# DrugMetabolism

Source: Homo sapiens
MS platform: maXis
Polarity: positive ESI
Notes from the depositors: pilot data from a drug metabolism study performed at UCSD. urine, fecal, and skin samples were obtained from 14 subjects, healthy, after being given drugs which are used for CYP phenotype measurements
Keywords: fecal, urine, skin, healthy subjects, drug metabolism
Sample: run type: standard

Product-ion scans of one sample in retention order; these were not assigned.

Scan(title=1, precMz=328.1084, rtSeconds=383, mz=[80.944,120.086,140.067,156.923,177.013,190.905,212.878,233.894,243.886,244.876,255.114,257.938,263.886,283.147,288.092,291.947,294.131,296.049,311.076,312.065,314.096,326.099], intensity=[15,20,16,9,23,9,11,14,20,10,10,9,16,18,17,18,16,24,41,11,36,100])

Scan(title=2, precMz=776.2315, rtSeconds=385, mz=[113.071,223.063,281.052,282.050,297.081,299.061,341.019,355.070,356.071,357.069,359.047,360.029,361.033,371.102,372.100,373.097,415.038,429.087,445.128,446.114,503.092,520.137], intensity=[29,67,27,22,37,16,32,88,52,25,33,27,24,100,65,33,14,35,28,22,14,14])

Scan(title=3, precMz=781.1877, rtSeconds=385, mz=[124.088,149.046,223.067,224.065,225.043,297.082,299.081,300.068,301.065,329.130,341.022,355.073,356.075,357.067,359.027,361.027,371.104,372.107,373.099,445.128,447.125,781.186], intensity=[2,2,3,2,2,4,2,2,2,2,3,6,5,2,2,2,6,4,5,4,2,100])

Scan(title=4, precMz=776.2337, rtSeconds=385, mz=[149.047,207.032,223.068,281.053,286.008,297.083,299.065,300.064,341.017,355.070,356.076,359.029,371.102,372.104,373.095,429.088,430.088,431.093,445.118,446.124,447.127,503.111], intensity=[8,10,24,17,8,38,39,14,8,79,20,28,100,40,25,12,19,12,42,17,13,17])

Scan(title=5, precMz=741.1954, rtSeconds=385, mz=[147.065,225.044,239.095,240.093,281.051,282.059,283.049,299.065,300.060,301.054,336.930,341.032,355.069,359.030,361.028,415.036,416.036,417.038,429.086,503.109,504.116,685.434], intensity=[18,24,45,15,55,21,15,100,16,23,14,19,15,40,19,17,16,21,20,62,18,25])

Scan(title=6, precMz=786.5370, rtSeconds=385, mz=[124.087,227.130,415.144,607.396,663.458,782.178,783.186,784.112,784.189], intensity=[2,2,2,4,6,11,100,2,61])

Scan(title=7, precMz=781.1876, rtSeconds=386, mz=[167.060,223.059,267.004,282.054,299.070,300.071,301.056,355.075,356.068,357.073,358.069,361.023,371.104,372.102,373.104,429.095,431.092,445.123,446.125,447.116,448.119,781.188], intensity=[1,1,1,2,3,2,2,2,4,2,2,2,6,5,7,2,3,2,2,2,2,100])

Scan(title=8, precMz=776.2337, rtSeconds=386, mz=[223.066,225.043,281.052,297.082,299.064,301.059,341.023,355.070,356.069,357.074,359.035,361.021,371.105,372.104,373.102,429.085,430.083,445.120,446.134,447.119,503.110,504.120], intensity=[38,18,24,24,36,12,18,62,20,21,16,11,100,25,30,39,11,32,21,13,18,13])

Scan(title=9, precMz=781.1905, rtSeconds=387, mz=[223.057,225.046,283.051,283.843,299.068,299.090,301.058,355.077,356.063,357.076,362.033,371.104,372.104,373.096,374.104,430.089,446.121,447.122,466.198,500.090,523.146,781.191], intensity=[3,3,2,2,4,3,2,2,5,7,2,5,6,5,5,4,3,7,2,2,4,100])

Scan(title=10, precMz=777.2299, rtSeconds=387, mz=[114.067,223.064,277.746,285.009,297.079,300.075,301.061,341.019,355.072,356.064,360.017,371.105,372.096,373.089,428.101,429.086,430.085,431.086,445.119,447.121,503.209,577.286], intensity=[23,77,18,18,59,18,22,33,100,32,20,48,23,28,18,33,36,44,70,31,15,16])

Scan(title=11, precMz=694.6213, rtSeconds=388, mz=[165.925,178.066,190.904,321.000,330.841,336.865,337.994,359.811,412.954,413.234,433.340,440.323,463.196,485.258,519.652,568.491,592.465,631.456,675.603,676.620,677.590,694.623], intensity=[12,6,25,7,8,7,9,7,9,8,6,10,6,7,6,7,7,7,14,8,13,100])

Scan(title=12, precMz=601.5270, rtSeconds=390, mz=[83.019,109.098,148.135,190.903,196.104,213.003,289.874,311.145,324.935,377.270,396.169,399.050,400.969,402.753,405.991,431.004,431.040,432.786,478.046,485.357,530.133,601.523], intensity=[11,9,13,8,12,12,11,8,9,9,8,8,9,9,9,10,12,13,8,8,10,100])

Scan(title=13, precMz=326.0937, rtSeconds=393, mz=[180.178,215.887,217.022,221.870,239.007,241.044,243.957,246.869,252.109,253.103,271.078,279.096,286.076,290.136,296.046,297.070,311.073,312.063,313.078,314.103,324.003,326.096], intensity=[7,8,8,6,6,9,5,9,9,9,9,5,7,9,6,8,18,6,9,10,9,100])

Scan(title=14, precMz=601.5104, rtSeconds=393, mz=[197.014,216.000,223.774,312.786,317.997,319.191,332.992,349.199,355.299,371.176,371.851,377.169,429.801,430.773,449.826,460.304,467.146,502.058,579.925,598.833,599.433,599.621], intensity=[100,73,81,75,71,62,52,67,92,90,73,56,60,65,71,65,58,71,58,90,63,56])

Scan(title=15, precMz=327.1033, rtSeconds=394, mz=[158.965,202.090,238.885,239.112,243.895,246.029,261.896,263.915,264.736,265.887,269.059,278.091,294.080,295.679,296.042,311.082,312.070,313.092,314.094,321.087,322.089,325.296], intensity=[34,26,29,34,25,59,40,28,26,26,26,19,17,31,40,100,31,16,17,25,26,38])

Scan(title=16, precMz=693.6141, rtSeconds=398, mz=[80.948,107.967,187.977,222.989,278.855,284.272,342.773,357.033,361.035,395.010,439.414,440.314,486.966,497.404,513.107,521.048,543.760,577.348,632.988,676.594,677.612,693.618], intensity=[11,5,5,6,4,6,5,5,5,6,5,5,5,5,5,5,6,6,5,11,6,100])

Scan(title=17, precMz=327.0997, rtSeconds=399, mz=[82.944,90.975,141.932,226.183,235.128,237.889,261.891,262.894,267.113,269.038,278.852,279.309,279.906,280.919,283.074,295.131,296.050,301.067,305.939,311.082,313.083], intensity=[37,35,65,39,41,28,87,23,45,62,30,25,63,30,25,31,100,56,41,45,84])

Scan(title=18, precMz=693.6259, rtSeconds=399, mz=[80.947,190.102,211.092,217.915,218.029,252.888,284.814,415.132,433.924,510.305,527.898,530.786,545.319,575.163,585.945,643.885,644.382,651.438,675.598,676.601,691.451,691.926], intensity=[100,42,41,35,34,34,34,37,40,37,34,34,40,36,34,42,44,34,74,64,34,35])

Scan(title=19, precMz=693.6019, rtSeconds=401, mz=[187.994,190.905,218.957,219.020,263.293,311.287,312.288,312.916,328.736,349.035,353.244,357.150,358.080,359.864,366.760,398.980,406.234,608.965,612.983,657.043,675.603,691.497], intensity=[35,34,35,33,31,37,36,34,35,49,36,45,34,42,49,38,37,34,33,58,100,40])

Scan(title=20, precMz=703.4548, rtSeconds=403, mz=[80.949,178.990,180.874,240.054,254.824,298.959,475.174,475.340,507.404,526.309,533.004,538.997,583.988,586.678,617.385,644.011,644.470,659.009,661.720,663.016,701.392,703.450], intensity=[12,11,11,11,20,14,13,13,12,14,10,10,12,10,13,14,11,11,18,20,17,100])

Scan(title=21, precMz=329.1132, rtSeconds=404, mz=[80.946,82.945,121.966,209.087,211.124,212.027,226.036,237.087,245.885,251.009,256.117,270.131,273.146,280.108,295.130,313.086,315.092,327.070,327.103,327.173,327.382], intensity=[34,16,20,29,34,30,30,36,100,21,25,29,23,30,24,29,28,18,22,54,24])

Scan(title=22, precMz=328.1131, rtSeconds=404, mz=[80.947,82.947,150.091,158.966,168.041,190.899,195.969,209.067,215.144,240.218,243.877,261.900,263.872,269.129,279.898,280.111,281.907,283.848,298.050,312.074,326.097,328.115], intensity=[8,4,5,5,8,5,4,6,5,5,5,9,5,12,5,4,6,6,5,10,54,100])

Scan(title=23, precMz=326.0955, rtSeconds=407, mz=[80.948,158.962,220.870,243.888,244.892,245.885,261.897,265.078,266.172,273.152,281.116,282.900,283.080,290.110,291.122,296.052,297.062,302.192,308.001,311.072,312.077,326.098], intensity=[6,5,6,12,5,8,9,4,5,5,5,4,4,8,8,14,4,6,6,28,4,100])

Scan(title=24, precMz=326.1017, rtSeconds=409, mz=[80.946,82.946,98.922,148.083,157.096,158.966,180.034,184.891,252.111,255.110,261.900,263.895,264.112,265.229,269.057,269.130,280.121,282.072,285.067,296.056,310.073,313.093], intensity=[31,49,39,37,30,41,33,40,46,42,51,39,41,37,31,47,31,42,92,100,39,35])

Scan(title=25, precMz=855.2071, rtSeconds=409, mz=[223.059,224.061,225.062,267.997,281.048,285.005,299.061,324.989,355.070,356.069,357.070,360.030,371.103,372.098,373.102,374.109,430.091,431.091,432.086,445.119,446.126,855.206], intensity=[3,2,3,4,5,3,5,3,9,8,5,3,11,11,4,4,6,3,3,7,3,100])

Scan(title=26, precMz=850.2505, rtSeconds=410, mz=[223.067,266.995,268.991,281.054,285.010,297.083,299.063,341.014,355.071,356.068,357.069,371.102,372.098,374.098,429.095,430.087,431.079,432.083,445.121,446.126,503.110,815.225], intensity=[19,26,13,20,21,21,18,32,100,14,19,92,31,23,45,22,14,18,59,20,16,19])

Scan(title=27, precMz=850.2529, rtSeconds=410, mz=[223.064,225.041,227.070,267.003,268.004,281.052,285.009,297.095,299.062,341.018,355.068,356.069,357.065,371.053,371.104,372.107,373.096,429.090,430.093,445.120,446.123,593.181], intensity=[15,11,9,11,9,36,15,13,16,16,100,23,26,9,66,11,13,34,28,24,16,9])

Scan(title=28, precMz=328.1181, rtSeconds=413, mz=[80.946,90.976,129.998,138.060,139.079,151.100,165.033,215.890,233.900,269.003,269.070,269.118,270.135,299.115,311.074,312.082,313.085,314.083,316.119,326.093,326.349,328.118], intensity=[6,9,7,7,8,9,9,9,6,8,9,10,13,11,11,7,7,7,9,67,13,100])

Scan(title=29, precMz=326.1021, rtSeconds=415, mz=[80.945,150.099,158.963,187.064,196.865,205.113,224.088,226.015,228.118,239.132,244.031,244.892,261.879,261.900,263.885,268.056,280.111,296.048,304.926,311.072,312.083,326.098], intensity=[20,7,7,8,5,8,6,6,6,7,5,6,5,5,6,7,5,7,5,22,9,100])

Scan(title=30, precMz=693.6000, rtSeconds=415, mz=[95.060,121.016,202.967,236.965,258.936,300.830,322.802,340.929,341.152,344.776,345.774,356.740,378.171,399.897,440.725,574.428,635.445,665.848,673.784,675.596,676.614,678.589], intensity=[39,47,42,58,41,42,43,61,39,39,43,45,34,45,34,43,38,39,66,100,84,63])
